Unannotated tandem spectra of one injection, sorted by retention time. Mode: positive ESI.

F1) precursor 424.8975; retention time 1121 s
195.1223 32
195.8929 18
218.9193 22
220.9308 88
220.9352 85
220.9810 26
239.1499 100
245.1176 50
246.1266 13
256.9591 13
288.9198 75
288.9471 20
289.9250 16
297.1401 15
305.9448 18
331.9225 30
357.1368 17
418.8161 13

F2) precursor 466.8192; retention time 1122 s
200.9716 26
226.9509 77
232.9131 46
262.9207 81
263.9207 30
272.8862 47
272.9119 59
283.1769 100
286.9120 32
308.8130 29
328.9383 46
330.9231 46
333.8815 30
353.9099 29
366.8410 27
433.2108 36
443.8407 28
449.1845 34

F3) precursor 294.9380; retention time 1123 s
197.0027 55
203.1279 35
203.1650 28
208.8799 20
210.8892 24
216.9499 22
224.9284 51
226.9358 35
226.9503 100
226.9773 20
227.9354 23
234.0870 24
237.9911 24
238.8775 20
241.1614 20
249.9769 28
254.9900 26
264.9986 23

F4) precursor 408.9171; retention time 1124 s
195.1241 67
196.1270 16
198.9536 30
204.9526 34
204.9671 30
214.9299 31
222.8793 18
226.9486 58
270.9677 19
272.9464 100
277.1562 16
283.9070 20
293.9268 20
293.9715 17
311.1010 21
337.2184 17
339.8519 16
391.1481 23

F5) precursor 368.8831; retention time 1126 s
204.9604 10
206.8737 10
209.0835 10
226.9519 10
232.9066 100
245.1213 16
246.1338 10
252.9043 15
254.8983 11
285.9301 10
299.1516 9
300.8902 23
301.2309 9
304.2674 10
315.2187 9
323.1251 14
366.2695 10
367.2076 12

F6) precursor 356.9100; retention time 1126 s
200.9477 11
218.9930 12
220.9345 100
235.0835 14
266.9109 11
271.8402 12
274.9104 11
277.9442 11
288.9329 22
296.2910 11
304.3021 21
311.0173 12
311.1227 13
314.8084 13
323.1552 12
323.2157 12
338.3443 20
339.3412 12

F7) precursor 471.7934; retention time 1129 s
200.9518 100
208.8793 62
220.8727 21
220.8830 21
220.9216 33
226.8928 19
226.9522 88
237.1293 23
268.9040 33
278.8509 19
284.1776 33
294.9163 40
295.9182 23
350.9108 20
413.2740 69
425.4176 19
469.3543 19
469.3852 27

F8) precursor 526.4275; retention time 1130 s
194.9347 19
226.9478 96
252.8939 30
256.9590 24
256.9628 30
267.9071 19
274.9078 18
282.8864 18
284.9468 22
286.9134 22
318.9703 24
327.1997 100
446.8321 28
446.8579 18
467.7944 32
470.7996 18
485.8171 36
526.4268 65

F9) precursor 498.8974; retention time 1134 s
198.9605 12
200.9542 11
226.9521 100
226.9727 10
246.8592 9
272.9459 11
281.9107 14
283.1671 11
294.8882 9
306.8530 14
322.9472 10
360.9254 11
362.8631 9
362.9243 17
376.1169 10
430.8339 10
430.8581 13
497.3951 10

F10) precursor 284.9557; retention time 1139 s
196.9210 39
197.9211 54
198.9584 51
199.8706 26
212.1047 39
216.9656 44
223.0507 46
225.0809 32
227.0834 53
228.9484 100
242.9666 37
244.8960 56
251.1714 54
251.1957 46
266.8633 44
269.2418 40
271.0861 49
283.2110 86

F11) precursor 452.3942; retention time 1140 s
208.9573 14
212.9415 12
217.1054 12
226.1616 12
226.9507 24
239.1481 100
242.9297 19
243.9005 13
246.9411 21
248.8973 18
270.9298 14
314.8382 12
330.8144 12
338.9973 14
381.0194 16
384.7891 17
409.9227 13
418.0488 12

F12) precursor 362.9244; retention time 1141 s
204.8683 24
211.8951 24
225.0523 28
226.9485 100
236.8706 23
260.8929 24
265.0185 26
268.9429 23
276.9726 24
278.1892 23
281.0587 25
296.1091 23
310.2511 24
318.2399 22
336.9569 27
338.9212 23
360.1314 23
361.1576 23

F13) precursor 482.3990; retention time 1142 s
198.9552 14
200.9498 14
201.8732 11
204.9108 17
226.9553 23
250.9304 14
263.8410 11
278.8972 17
283.1759 100
283.2069 16
284.1786 16
308.8984 17
367.9485 15
372.9056 12
381.7793 10
409.7998 13
417.8896 14
469.8090 12

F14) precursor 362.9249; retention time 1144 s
203.1017 11
217.0328 11
225.0520 14
226.9508 100
226.9657 14
245.9296 12
255.0168 11
260.8632 14
262.9317 11
266.8959 17
268.9203 13
269.8760 13
273.1820 12
275.0322 12
294.8803 47
313.0343 17
323.9234 13
347.1646 17

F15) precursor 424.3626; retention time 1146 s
195.1216 18
220.9373 33
230.9125 12
232.9122 22
238.9366 11
239.1500 61
240.1520 11
245.1045 17
245.1172 24
254.9435 14
288.9231 100
289.9247 27
290.9258 17
328.9154 13
367.1139 16
379.9086 12
404.8862 16
407.3296 15

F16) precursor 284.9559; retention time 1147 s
197.1272 28
197.9599 24
199.1420 26
201.1300 30
203.9403 26
204.8354 11
204.9515 28
208.9573 26
210.1162 24
215.0083 11
217.0806 27
218.9272 26
226.9796 28
227.9724 39
244.9012 100
250.7325 17
251.1831 42
254.2254 32

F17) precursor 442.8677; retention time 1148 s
206.9117 43
226.9473 41
238.8609 26
238.9579 25
241.1518 28
304.9031 33
304.9673 35
305.9477 25
306.8593 100
306.8925 45
316.9386 33
318.8847 40
320.8285 28
343.9958 25
373.9113 25
423.3484 35
440.9299 28
441.3022 95

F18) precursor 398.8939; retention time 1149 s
208.8998 14
239.1401 17
249.9695 14
250.9483 13
261.9918 15
262.9211 100
262.9615 13
265.9962 13
272.9417 14
284.9344 18
285.7852 13
286.9690 15
294.9407 15
323.1661 18
330.9062 13
331.2321 16
379.2316 17
381.4199 14

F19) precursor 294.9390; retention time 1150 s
201.0236 10
205.1072 9
208.9263 11
218.9295 10
226.9491 100
226.9980 11
235.1712 16
235.1867 10
236.1996 9
236.8824 10
238.8751 14
249.1932 9
253.9667 10
256.8830 15
259.2043 9
261.1302 9
267.0183 10
293.1067 17

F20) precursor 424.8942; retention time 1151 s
195.1207 18
208.9484 12
220.9310 86
226.9493 25
232.9197 21
239.1492 100
240.1520 20
245.1108 19
245.1198 20
260.1096 16
283.2650 12
284.8672 12
288.9260 92
289.1061 13
341.8074 13
342.8469 13
394.8582 12
408.3868 12

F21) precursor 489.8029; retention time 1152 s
216.9228 20
218.9136 23
218.9997 14
225.0576 22
226.9514 47
226.9616 51
226.9772 17
276.9089 14
284.9258 15
288.9208 100
288.9370 17
316.9133 29
351.9054 14
352.8364 18
376.9414 21
384.7956 17
422.9017 14
439.0610 16

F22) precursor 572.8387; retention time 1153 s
198.9712 19
200.9521 41
226.9492 100
226.9690 20
232.9074 25
300.9007 44
318.7928 39
330.8104 18
336.8032 70
368.8745 47
371.2278 58
381.9314 18
398.8304 27
436.8660 27
457.8318 18
471.7949 39
487.8185 28
489.7986 25

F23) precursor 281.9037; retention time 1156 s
194.9047 10
196.9296 10
196.9704 11
198.9907 8
200.9672 8
203.0689 25
208.1614 8
219.0495 10
220.0498 8
228.9464 10
239.1188 17
250.1719 23
250.1838 32
265.2602 8
268.9780 9
279.0883 34
279.1193 9
280.0975 100

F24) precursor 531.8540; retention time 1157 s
200.9566 29
216.9250 50
226.9514 100
232.9084 31
242.9248 41
246.9393 28
262.9200 69
294.9367 34
302.9928 34
304.9707 36
336.8054 59
394.8230 27
408.8648 28
426.8048 31
453.7824 51
465.2138 28
471.7970 46
489.8053 68

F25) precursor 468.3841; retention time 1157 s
194.9343 18
204.0912 11
226.9528 18
258.9604 17
262.9223 53
262.9427 14
283.1731 100
284.1750 17
288.9224 12
304.9166 18
318.8191 14
325.1947 12
330.9051 30
334.9455 13
336.2463 13
340.8839 17
393.7760 11
396.3226 12

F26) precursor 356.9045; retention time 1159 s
202.9643 14
220.9339 82
226.9519 15
240.9829 22
241.2112 15
242.8592 14
257.1112 14
258.9431 14
260.2651 14
282.8580 16
284.8568 17
288.9187 100
291.1723 16
296.2961 15
303.2268 15
303.3121 14
308.9527 16
338.3408 16

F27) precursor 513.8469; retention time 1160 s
226.9521 100
246.9432 53
312.7989 51
327.2012 78
330.8085 57
358.8224 30
376.9102 35
378.9039 52
379.8149 38
406.7979 34
416.8821 32
446.8983 34
453.7835 47
471.7793 34
471.7854 47
472.7999 53
487.8035 54
489.8005 49

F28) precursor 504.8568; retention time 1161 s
198.9550 28
206.0487 19
220.9310 23
226.9449 29
231.0032 17
240.9421 22
288.9239 46
298.1647 19
300.8969 36
318.8460 22
329.9073 20
337.8145 20
345.0911 24
364.8645 21
468.9213 26
471.7960 39
472.2487 19
489.8036 100

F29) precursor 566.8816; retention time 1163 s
198.9655 14
204.9141 22
226.9494 100
226.9772 27
242.9267 20
270.9547 14
278.8931 16
294.8741 18
308.8801 15
362.9253 66
370.9192 14
430.8317 22
430.8912 24
430.9088 34
469.8722 16
496.9226 15
499.7943 19
501.8030 15

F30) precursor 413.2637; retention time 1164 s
208.9064 17
217.0039 10
220.9363 21
220.9522 10
222.9066 11
252.9796 10
262.9168 10
264.9362 13
272.9720 10
278.8955 36
296.9157 11
300.8882 10
319.2811 10
326.9776 12
346.8750 10
354.8146 10
384.9872 16
413.2613 100

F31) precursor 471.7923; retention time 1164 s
200.9523 100
201.9566 16
208.8811 17
208.8916 15
226.9581 23
254.8921 15
266.8878 18
283.1758 24
288.9250 19
294.9192 46
318.8491 16
321.0643 14
335.0857 23
336.9259 20
341.8873 14
394.9112 22
469.3240 70
471.7897 15

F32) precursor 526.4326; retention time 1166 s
232.9106 15
278.9016 18
306.8947 24
322.8724 14
327.2026 100
327.2163 43
327.2490 10
370.9984 9
424.8944 12
427.1804 10
442.9444 9
446.8870 13
467.3447 12
469.3158 12
480.8838 16
509.8592 12
524.2654 10
526.4374 19

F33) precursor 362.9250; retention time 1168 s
194.9453 19
202.8754 19
209.8744 18
211.0759 17
222.8655 19
224.1631 24
226.0579 19
226.9529 100
229.0530 20
233.8902 17
242.9236 17
250.9798 19
274.8544 17
293.8742 17
294.8986 18
316.6852 21
323.9616 33
347.0262 17

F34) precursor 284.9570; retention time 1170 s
195.1270 71
198.9583 88
199.0404 50
227.0464 42
227.8960 37
234.0494 54
235.1139 54
236.9271 44
250.1752 46
250.1994 54
251.1811 65
251.1980 54
252.1867 100
262.9143 46
265.1455 46
266.2909 56
283.1232 40
283.2597 40

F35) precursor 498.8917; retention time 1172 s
220.9326 18
226.9482 100
265.8763 10
271.2574 11
283.1783 41
284.1737 23
293.8742 10
294.9170 13
306.8468 9
322.8560 10
322.9487 9
362.8749 21
362.9222 12
384.8536 10
393.8093 14
395.8930 13
430.8368 22
439.0866 11

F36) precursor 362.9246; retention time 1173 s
199.1311 27
200.1000 26
226.9475 48
226.9670 100
227.0510 27
236.8823 36
237.0567 27
244.9199 25
248.8670 30
269.8650 25
292.8438 29
294.8841 69
302.2945 27
304.1364 25
306.9406 31
307.2545 31
314.0346 34
334.8218 26

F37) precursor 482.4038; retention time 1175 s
195.0201 11
208.8864 10
208.9130 11
245.8311 11
250.9191 12
260.9298 12
283.1750 100
284.1854 11
319.9009 18
346.9720 11
352.8766 15
364.1834 10
368.9990 11
382.1975 10
417.9266 11
436.8696 16
440.8462 11
453.2456 13

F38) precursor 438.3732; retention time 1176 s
201.1212 9
226.9516 17
226.9617 14
228.0694 9
232.9060 20
232.9145 20
239.1523 100
254.8978 11
269.1738 10
272.9644 9
284.9684 14
285.9326 9
300.8961 19
304.9084 10
305.9275 12
371.1635 10
373.9268 12
383.0808 10

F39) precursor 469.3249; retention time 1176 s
198.9529 13
200.9532 17
205.9894 11
206.8647 11
220.9355 14
226.9516 27
226.9551 31
262.9253 20
283.1768 55
283.2262 12
284.1793 13
288.9232 12
294.9370 15
356.9255 13
385.8206 15
400.8991 15
413.2580 21
469.3242 100

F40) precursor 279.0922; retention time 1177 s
196.0176 3
196.9982 3
201.0450 24
202.0580 2
203.0020 10
203.0646 3
210.0873 3
210.9735 2
211.1203 3
219.0548 20
219.0857 2
220.9545 2
226.8896 3
226.9587 3
231.1265 3
237.0755 2
246.1144 2
279.0937 100

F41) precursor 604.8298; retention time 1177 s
194.9376 55
226.9530 65
226.9570 70
226.9635 56
267.9252 41
288.9243 100
296.9780 32
306.9000 30
330.9116 36
336.9274 27
382.9161 33
398.8952 34
444.7697 28
454.9288 29
462.8702 37
498.8196 25
536.8444 32
537.8571 30

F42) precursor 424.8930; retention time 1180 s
220.9262 16
220.9406 36
226.9529 23
239.1484 100
239.1846 15
250.2164 11
269.8398 10
271.8148 10
287.8617 14
288.9187 67
294.8670 11
319.0486 10
356.8098 11
357.1456 14
357.1614 17
367.1810 11
391.2859 11
417.8515 10

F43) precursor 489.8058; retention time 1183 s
208.8820 59
216.9227 45
226.9490 100
242.9220 39
243.1455 32
262.1949 31
286.9248 29
288.8391 37
288.9136 43
288.9260 57
301.0395 28
315.9391 32
336.8332 35
366.8286 35
389.0422 32
422.8728 40
440.0560 40
444.9733 50

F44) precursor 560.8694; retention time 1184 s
208.9285 16
216.9232 29
220.9289 18
226.9522 87
232.9093 22
288.9222 100
300.8976 26
300.9338 26
313.8122 17
316.7906 24
357.1555 21
368.8767 22
384.7635 25
413.8770 18
424.9202 22
426.9818 19
430.9354 17
442.7679 17

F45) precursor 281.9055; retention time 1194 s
198.1343 14
202.0473 62
203.0711 16
211.0914 14
213.1202 15
219.0562 18
220.0634 15
220.9863 16
228.9232 15
241.0138 18
247.2468 16
249.1980 15
250.1768 100
279.0911 29
280.0957 95
280.1115 23
280.1302 29
280.2047 15

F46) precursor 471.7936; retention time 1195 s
200.9510 100
208.8820 36
218.8692 21
222.8623 16
226.9480 59
227.9534 28
236.8753 19
258.9384 21
263.1352 17
277.8878 18
283.1757 40
288.9239 47
294.9224 31
367.8148 17
376.9145 20
413.2711 24
424.8762 25
469.3216 41

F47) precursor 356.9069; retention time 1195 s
220.9365 100
220.9522 19
227.1432 16
227.2194 16
230.0363 15
232.9243 15
240.9810 23
251.9288 19
255.9710 17
288.9185 97
288.9613 15
301.1309 32
303.2427 15
316.0588 15
327.0440 16
338.3520 16
344.8849 16
355.2760 15

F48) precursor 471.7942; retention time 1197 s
200.9555 100
201.1668 29
208.8806 40
225.8899 29
226.9496 33
228.1734 34
268.2115 30
268.9453 26
294.9113 34
305.9237 42
336.9251 76
346.8954 35
365.8283 35
367.8412 28
396.8377 29
408.9591 27
418.7563 31
469.3256 38

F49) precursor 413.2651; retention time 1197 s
217.9268 27
226.9702 14
232.9079 14
247.0254 14
258.9554 15
275.2022 16
278.9005 28
278.9658 14
287.9733 13
314.0997 17
317.2710 14
330.8894 14
336.9483 16
340.8259 15
352.9944 13
357.0932 14
388.8520 24
413.2655 100

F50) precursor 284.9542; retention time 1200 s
204.1020 100
213.0799 88
223.2060 82
223.9614 82
225.1106 71
226.1707 68
226.9910 85
228.9765 71
232.9430 59
235.2171 94
236.1266 85
241.9535 71
254.9703 91
258.0816 94
283.1077 91
283.1670 79
283.1876 76
283.2004 85

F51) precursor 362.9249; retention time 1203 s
195.1227 22
209.1011 20
220.8748 24
226.9528 100
232.1096 20
238.8915 22
244.9079 26
248.8766 22
266.8902 27
269.1311 24
276.0536 21
277.2324 20
278.9121 21
280.2354 23
294.8775 39
303.1414 25
303.9174 22
360.3201 21

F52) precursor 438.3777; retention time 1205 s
195.0115 9
195.1206 14
196.1569 9
210.1992 15
226.9495 14
232.8999 24
232.9111 31
239.1511 100
239.1795 14
240.1534 13
254.8918 12
266.8928 13
283.1721 9
334.8536 10
343.0282 11
371.1676 10
384.9286 10
408.7889 9

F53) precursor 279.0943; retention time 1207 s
195.9940 3
200.0307 2
201.0455 20
202.9933 4
204.0014 2
205.0172 3
217.0986 2
219.0245 3
219.0556 24
220.0406 2
236.0419 5
238.0145 3
243.9482 2
248.1976 3
249.1061 3
264.0448 2
277.2783 3
279.0929 100

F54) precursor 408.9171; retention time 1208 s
195.1197 100
204.9597 38
221.1342 14
222.9888 12
223.0048 11
229.9040 13
236.1760 14
246.9773 12
260.9792 11
270.9725 11
272.9402 15
280.8507 15
292.7311 12
337.1310 13
347.0546 11
348.8821 14
353.9211 12
406.3196 12

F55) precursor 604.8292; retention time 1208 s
220.9336 33
226.9541 100
242.9259 16
272.9377 20
281.9005 25
288.9227 35
306.8652 16
336.9258 26
358.9208 16
382.8305 17
398.8921 28
399.8914 21
453.7818 20
458.7455 19
489.8085 32
528.8266 17
536.8484 45
538.8349 17
